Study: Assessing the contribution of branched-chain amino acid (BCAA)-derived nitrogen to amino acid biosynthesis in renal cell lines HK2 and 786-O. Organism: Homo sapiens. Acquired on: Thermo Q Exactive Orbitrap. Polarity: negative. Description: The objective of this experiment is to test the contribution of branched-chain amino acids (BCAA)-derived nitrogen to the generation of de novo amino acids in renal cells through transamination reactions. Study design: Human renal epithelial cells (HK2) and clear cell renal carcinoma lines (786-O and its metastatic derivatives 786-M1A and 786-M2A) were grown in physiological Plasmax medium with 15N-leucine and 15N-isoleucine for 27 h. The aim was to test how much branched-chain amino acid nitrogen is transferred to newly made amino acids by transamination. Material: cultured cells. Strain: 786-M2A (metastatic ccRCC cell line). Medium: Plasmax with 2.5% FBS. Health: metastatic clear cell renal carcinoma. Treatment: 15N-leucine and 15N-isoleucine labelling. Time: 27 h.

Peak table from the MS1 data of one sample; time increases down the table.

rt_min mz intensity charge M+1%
7.90 164.038 1.1e5 - -
7.90 94.977 5.2e4 - -
7.95 253.092 1.1e5 - -
7.97 289.069 7.0e4 - -
7.99 85.029 3.0e5 - -
7.99 89.024 2.5e5 - -
7.99 221.800 2.2e5 - -
7.99 225.795 1.8e5 - -
8.01 129.092 6.9e5 - -
8.01 125.900 6.4e5 - -
8.01 84.009 4.0e5 - -
8.03 127.897 3.4e5 - -
8.03 132.923 7.1e4 - -
8.05 146.965 2.9e5 - -
8.05 76.970 2.6e5 - -
8.07 267.024 1.5e5 - -
8.07 183.082 1.1e5 - -
8.12 289.007 6.8e4 - -
8.12 245.113 6.0e4 - -
8.12 142.050 5.5e4 - -
8.14 223.798 3.2e5 - -
8.14 96.977 2.5e5 - -
8.14 173.093 1.3e5 - -
8.20 85.029 3.3e5 - -
8.22 183.015 1.6e5 - -
8.22 78.919 1.3e5 - -
8.24 146.965 3.9e5 - -
8.24 166.051 7.9e4 - -
8.24 332.859 7.3e4 - -
8.24 94.993 6.8e4 - -
8.26 96.977 2.5e5 - -
8.26 80.917 1.8e5 - -
8.26 221.149 8.6e4 - -
8.26 219.184 7.4e4 - -
8.26 191.128 5.2e4 - -
8.29 313.930 2.6e5 - -
8.29 294.903 1.8e5 - -
8.29 252.883 1.6e5 - -
8.29 254.881 1.5e5 - -
8.29 142.917 9.3e4 - -
8.29 174.962 6.4e4 - -
8.31 330.861 8.1e4 - -
8.31 350.859 6.3e4 - -
8.33 249.170 1.3e5 - -
8.33 292.891 9.3e4 - -
8.33 140.919 9.2e4 - -
8.33 206.046 6.7e4 - -
8.35 95.980 3.7e5 - -
8.35 167.836 2.6e5 - -
8.35 169.833 2.6e5 - -
8.35 275.053 1.3e5 - -
8.35 268.924 7.0e4 - -
8.37 76.970 2.6e5 - -
8.37 146.024 2.3e5 - -
8.37 219.186 9.9e4 - -
8.39 400.867 1.0e5 - -
8.39 140.978 7.8e4 - -
8.39 272.921 5.4e4 - -
8.41 228.931 4.2e5 - -
8.41 85.029 3.1e5 - -
8.43 102.056 3.8e5 - -
8.43 328.878 5.9e4 - -
8.45 116.928 6.6e5 - -
8.45 129.092 6.2e5 - -
8.45 93.001 2.0e5 - -
8.45 80.917 1.8e5 - -
8.45 377.982 5.5e4 - -
8.45 314.930 5.1e4 - -
8.48 334.896 1.8e5 - -
8.48 302.072 9.3e4 - -
8.50 222.914 6.8e4 - -
8.50 131.046 5.0e4 - -
8.52 162.960 3.0e5 - -
8.52 167.057 1.2e5 - -
8.52 262.907 5.8e4 - -
8.52 194.939 5.7e4 - -
8.52 239.077 5.5e4 - -
8.54 188.939 1.5e5 - -
8.54 168.050 1.0e5 - -
8.54 206.949 9.6e4 - -
8.56 113.024 2.6e5 - -
8.56 234.921 1.0e5 - -
8.56 312.011 5.7e4 - -
8.56 196.903 5.1e4 - -
8.58 84.009 4.0e5 1 6
8.58 101.024 3.0e5 - -
8.58 312.914 9.4e4 - -
8.58 211.001 8.3e4 - -
8.60 116.928 7.0e5 - -
8.60 184.967 1.8e5 - -
8.60 180.059 5.4e4 - -
8.62 212.834 4.3e5 - -
8.62 310.901 1.7e5 - -
8.62 78.919 1.7e5 - -
8.62 180.812 1.2e5 - -
8.64 76.970 2.8e5 - -
8.67 96.970 7.4e5 - -
8.67 134.894 3.1e5 - -
8.67 183.082 2.9e5 - -
8.69 85.029 3.1e5 - -
8.71 105.936 3.4e5 - -
8.71 80.917 1.8e5 - -
8.71 359.119 5.3e4 - -
8.73 216.830 1.9e5 - -
8.73 202.033 1.1e5 - -
8.73 244.170 7.2e4 - -
8.75 158.043 1.7e5 - -
8.75 245.996 1.3e5 - -
8.75 333.049 1.1e5 - -
8.75 285.989 1.0e5 - -
8.75 358.135 6.4e4 - -
8.77 203.028 3.0e5 - -
8.77 149.097 1.1e5 - -
8.77 351.961 9.3e4 - -
8.77 118.056 8.4e4 - -
8.77 180.025 8.2e4 - -
8.79 84.009 4.1e5 - -
8.79 94.038 1.9e5 - -
8.79 300.129 1.0e5 - -
8.79 118.063 5.6e4 - -
8.79 118.037 5.5e4 - -
8.79 303.054 5.0e4 - -
8.82 116.928 6.6e5 - -
8.82 260.979 4.6e5 - -
8.82 290.087 1.4e5 - -
8.84 265.047 8.2e5 1 5
8.84 79.957 7.9e4 - -
8.84 119.048 6.0e4 - -
8.84 328.124 5.4e4 - -
8.84 287.029 5.1e4 - -
8.86 369.993 3.4e5 1 18
8.86 124.000 2.1e5 - -
8.86 294.012 1.6e5 - -
8.86 293.015 1.6e5 1 25
8.86 116.934 1.1e5 - -
8.86 112.040 1.1e5 - -
8.86 392.993 8.5e4 - -
8.86 94.993 8.2e4 - -
8.86 335.935 7.9e4 - -
8.86 126.905 7.6e4 - -
8.86 351.982 7.6e4 - -
8.86 94.030 7.2e4 - -
8.86 114.901 6.9e4 - -
8.86 327.021 6.0e4 - -
8.86 313.050 5.5e4 - -
8.88 208.984 7.6e5 - -
8.88 102.056 3.6e5 - -
8.88 91.040 8.3e4 - -
8.88 229.971 7.8e4 - -
8.88 383.114 6.4e4 - -
8.88 418.190 5.8e4 - -
8.90 308.098 5.7e5 1 18
8.90 126.011 4.8e5 - -
8.90 364.091 1.1e5 - -
8.90 264.160 6.5e4 - -
8.90 434.025 5.4e4 - -
8.92 129.092 7.0e5 - -
8.92 135.081 1.5e5 - -
8.92 361.007 7.2e4 - -
8.92 306.086 6.7e4 - -
8.92 118.064 5.7e4 - -
8.94 418.000 3.4e5 - -
8.94 310.996 2.1e5 - -
8.94 219.164 1.0e5 - -
8.94 146.045 7.4e4 - -
8.94 419.995 5.7e4 - -
8.96 124.003 6.7e5 - -
8.96 96.969 5.2e5 - -
8.96 123.991 2.9e5 - -
8.96 124.013 2.4e5 - -
8.96 205.159 1.5e5 - -
8.96 141.092 1.3e5 - -
8.96 194.082 9.8e4 - -
8.96 234.157 9.8e4 - -
8.96 123.968 9.6e4 - -
8.96 172.142 8.4e4 - -
8.96 199.133 7.2e4 - -
8.96 415.102 7.1e4 - -
8.96 131.071 5.3e4 - -
8.96 545.010 5.2e4 - -
8.98 163.999 7.0e5 - -
8.98 125.900 6.1e5 - -
8.98 298.971 3.8e5 - -
8.98 299.968 3.7e5 - -
8.98 357.939 1.8e5 1 13
8.98 79.956 1.5e5 - -
8.98 206.010 5.5e4 - -
8.98 153.092 5.4e4 - -
9.01 125.006 8.3e5 - -
9.01 521.032 2.6e5 1 9
9.01 499.050 1.8e5 - -
9.01 306.075 1.4e5 - -
9.01 401.946 1.3e5 - -
9.01 668.029 1.2e5 - -
9.01 690.011 1.2e5 1 36
9.01 367.104 7.6e4 - -
9.01 433.112 7.2e4 - -
9.01 624.064 6.4e4 - -
9.01 167.997 5.1e4 - -
9.03 79.957 3.0e5 - -
9.03 543.015 2.4e5 - -
9.03 207.989 2.2e5 - -
9.03 106.981 1.2e5 - -
9.03 334.081 1.1e5 - -
9.03 163.061 1.0e5 - -
9.03 155.071 7.4e4 - -
9.03 479.922 6.7e4 - -
9.03 371.065 5.9e4 - -
9.05 138.019 5.9e5 - -
9.05 84.009 5.1e5 - -
9.05 124.022 4.7e5 - -
9.05 125.004 4.1e5 - -
9.05 152.035 2.3e5 - -
9.05 197.975 9.1e4 - -
9.05 299.976 8.3e4 - -
9.05 486.021 5.6e4 - -
9.07 564.996 2.3e5 - -
9.07 203.834 2.0e5 - -
9.07 335.095 1.8e5 - -
9.07 297.046 1.8e5 - -
9.07 124.014 1.7e5 - -
9.07 93.019 1.3e5 - -
9.07 646.047 1.1e5 - -
9.07 177.092 9.0e4 - -
9.07 278.981 8.4e4 - -
9.07 124.046 7.3e4 - -
9.07 604.988 7.0e4 - -
9.07 121.991 5.1e4 - -
9.07 121.066 5.0e4 - -
9.09 123.992 5.0e5 - -
9.09 124.011 4.9e5 1 14
9.09 105.936 4.5e5 - -
9.09 457.992 1.5e5 - -
9.09 382.047 1.3e5 - -
9.09 711.993 1.1e5 - -
9.09 507.149 7.7e4 - -
9.09 396.018 7.3e4 - -
9.09 435.916 7.0e4 - -
9.09 252.168 5.0e4 - -
9.11 347.102 1.3e5 - -
9.13 95.980 3.7e5 - -
9.13 221.182 1.8e5 - -
9.13 183.082 1.7e5 - -
9.13 123.970 9.8e4 - -
9.13 130.095 6.8e4 - -
9.13 482.931 5.8e4 - -
9.15 101.024 3.2e5 - -
9.15 376.967 1.8e5 - -
9.15 127.076 1.7e5 - -
9.15 453.927 1.3e5 1 33
9.15 247.981 1.0e5 - -
9.15 124.025 9.1e4 - -
9.15 286.977 6.9e4 - -
9.17 103.999 5.3e5 - -
9.17 214.832 4.7e5 - -
9.17 115.040 2.5e5 - -
9.17 178.815 2.4e5 - -
9.17 436.112 2.1e5 - -
9.17 176.817 1.6e5 - -
9.17 416.960 1.0e5 - -
9.17 153.071 9.8e4 - -
9.17 523.963 8.4e4 - -
9.17 223.028 7.5e4 - -
9.17 222.764 6.4e4 - -
9.17 224.762 5.1e4 - -
9.20 205.832 2.0e5 - -
9.20 417.187 1.8e5 - -
9.20 183.015 8.6e4 - -
9.20 332.859 5.5e4 - -
9.20 419.203 5.2e4 - -
9.22 269.964 1.9e5 - -
9.22 124.121 1.5e5 - -
9.22 252.883 1.3e5 - -
9.22 335.935 1.2e5 - -
9.22 359.119 8.9e4 - -
9.22 206.046 6.1e4 - -
9.24 116.928 9.2e5 - -
9.24 96.969 6.8e5 - -
9.24 258.982 4.3e5 1 7
9.24 272.883 3.5e5 - -
9.24 261.978 7.2e4 - -
9.24 111.045 5.3e4 - -
9.26 103.999 5.3e5 - -
9.26 101.024 3.2e5 - -
9.26 75.009 6.5e4 - -
9.26 288.908 6.5e4 - -
9.26 375.928 6.3e4 - -
9.26 100.004 5.7e4 - -
9.28 134.894 6.2e5 - -
9.28 208.934 5.6e5 - -
9.28 76.970 2.9e5 - -
9.28 210.931 2.4e5 - -
9.28 119.035 2.0e5 - -
9.28 286.911 1.7e5 - -
9.28 310.901 1.6e5 - -
9.28 117.928 1.1e5 - -
9.28 94.993 9.7e4 - -
9.28 273.883 8.3e4 - -
9.28 192.911 7.8e4 - -
9.28 114.934 6.0e4 - -
9.28 314.930 5.8e4 - -
9.28 152.071 5.3e4 - -
9.28 219.208 5.1e4 - -
9.30 242.051 9.0e5 1 7
9.30 179.056 5.9e5 1 8
9.30 195.905 2.2e5 - -
9.30 146.965 1.8e5 - -
9.30 233.924 1.7e5 - -
9.30 143.034 1.5e5 - -
9.30 162.960 1.5e5 - -
9.30 234.921 1.3e5 - -
9.30 228.931 1.2e5 - -
9.30 142.917 9.1e4 - -
9.30 92.025 8.2e4 - -
9.30 292.891 8.1e4 - -
9.30 188.939 7.2e4 - -
9.30 277.047 6.7e4 - -
9.30 196.903 6.4e4 - -
9.30 374.093 6.0e4 - -
9.32 89.024 5.7e5 - -
9.32 310.114 4.1e5 1 15
9.32 113.024 3.7e5 - -
9.32 140.978 6.2e4 - -
9.34 173.957 6.4e5 1 15
9.34 170.996 6.1e5 - -
9.34 235.953 3.6e5 - -
9.34 219.164 1.1e5 - -
9.34 293.015 6.1e4 - -
9.36 129.092 6.6e5 - -
9.36 174.954 4.0e5 - -
9.36 268.103 1.0e5 - -
9.36 149.045 9.8e4 - -
9.36 94.977 7.0e4 - -
9.36 184.061 6.9e4 - -
9.36 298.000 6.5e4 - -
9.36 139.023 5.5e4 - -
9.39 277.058 3.5e5 - -
9.39 301.058 3.3e5 - -
9.39 76.970 3.3e5 - -
9.39 164.035 2.9e5 - -
9.39 262.005 2.0e5 - -
9.39 258.008 1.5e5 - -
9.39 304.016 1.2e5 - -
9.39 349.161 1.2e5 - -
9.39 155.946 1.2e5 - -
9.39 115.920 1.1e5 - -
9.39 215.092 1.0e5 - -
9.39 411.089 9.1e4 - -
9.39 109.052 7.0e4 - -
9.39 279.076 6.8e4 - -
9.39 406.004 5.9e4 - -
9.39 299.040 5.9e4 - -
9.39 430.110 5.9e4 - -
9.41 95.980 4.8e5 - -
9.41 192.036 1.8e5 - -
9.41 189.076 1.5e5 - -
9.41 271.102 1.3e5 - -
9.43 239.139 8.8e5 - -
9.43 103.999 5.8e5 - -
9.43 310.125 5.4e5 1 10
9.43 89.037 5.2e5 - -
9.43 171.066 2.2e5 - -
9.43 305.095 1.5e5 - -
9.43 170.082 1.4e5 - -
9.43 283.102 9.7e4 - -
9.43 122.033 8.4e4 - -
9.43 207.829 8.4e4 - -
9.45 328.027 7.4e5 1 11
9.45 96.977 3.5e5 - -
9.45 436.164 1.0e5 - -
9.45 99.926 8.1e4 - -
9.45 201.076 6.4e4 - -
9.45 78.957 6.0e4 - -
9.45 346.039 5.5e4 - -
9.47 154.068 2.0e5 - -
9.47 304.027 1.7e5 - -
9.47 540.215 1.6e5 - -
9.47 341.149 1.3e5 - -
9.47 466.167 1.1e5 - -
9.47 394.146 1.0e5 - -
9.47 215.039 9.9e4 - -
9.47 219.166 8.6e4 - -
9.47 693.266 7.1e4 - -
9.47 154.051 7.1e4 - -
9.47 127.040 6.7e4 - -
9.47 214.070 5.7e4 - -
9.47 562.197 5.4e4 - -
9.49 90.971 5.8e5 - -
9.49 95.980 4.5e5 - -
9.49 154.055 2.8e5 - -
9.49 154.056 2.7e5 - -
9.49 188.092 2.6e5 - -
9.49 114.936 2.2e5 - -
9.49 214.044 2.0e5 - -
9.49 308.117 1.4e5 - -
9.49 154.081 1.3e5 - -
9.49 261.131 1.0e5 - -
9.49 238.108 1.0e5 - -
9.49 131.059 8.9e4 - -
9.49 277.144 8.7e4 - -
